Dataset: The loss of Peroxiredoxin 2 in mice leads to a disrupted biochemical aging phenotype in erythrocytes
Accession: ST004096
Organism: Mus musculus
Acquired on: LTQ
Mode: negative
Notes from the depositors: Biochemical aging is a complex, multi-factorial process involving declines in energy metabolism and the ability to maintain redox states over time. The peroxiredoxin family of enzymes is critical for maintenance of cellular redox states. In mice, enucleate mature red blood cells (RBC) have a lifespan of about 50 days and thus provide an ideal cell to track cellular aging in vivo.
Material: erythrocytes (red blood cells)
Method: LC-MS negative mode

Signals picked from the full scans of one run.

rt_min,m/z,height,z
5.81,455.4,3.3e3,-
5.81,574.6,3.2e3,-
5.81,471.6,3.2e3,-
5.81,602.5,3.1e3,-
5.81,919.0,2.6e3,-
5.82,233.2,1.0e4,-
5.82,557.6,1.0e4,1
5.82,451.4,9.7e3,-
5.82,383.4,9.5e3,-
5.82,407.7,8.2e3,-
5.82,393.5,7.2e3,-
5.82,111.1,5.1e3,-
5.82,457.3,5.1e3,-
5.82,496.4,4.9e3,-
5.82,456.3,3.0e3,-
5.82,434.4,2.5e3,-
5.82,370.6,2.5e3,-
5.82,526.0,2.0e3,-
5.83,482.4,9.3e3,-
5.83,773.9,9.1e3,-
5.83,692.6,7.5e3,-
5.83,413.1,7.5e3,-
5.83,463.6,6.8e3,-
5.83,867.7,6.3e3,-
5.83,564.5,5.6e3,1
5.83,828.1,4.4e3,-
5.83,668.8,3.8e3,-
5.83,630.9,3.8e3,-
5.83,817.5,1.2e4,-
5.83,837.3,8.0e3,-
5.83,677.6,8.0e3,-
5.83,239.2,5.2e3,-
5.83,366.6,3.7e3,-
5.84,761.6,1.4e4,-
5.84,776.6,1.3e4,-
5.84,420.4,1.0e4,-
5.84,659.4,6.1e3,-
5.84,626.4,6.0e3,-
5.84,428.8,4.5e3,-
5.84,687.6,4.5e3,-
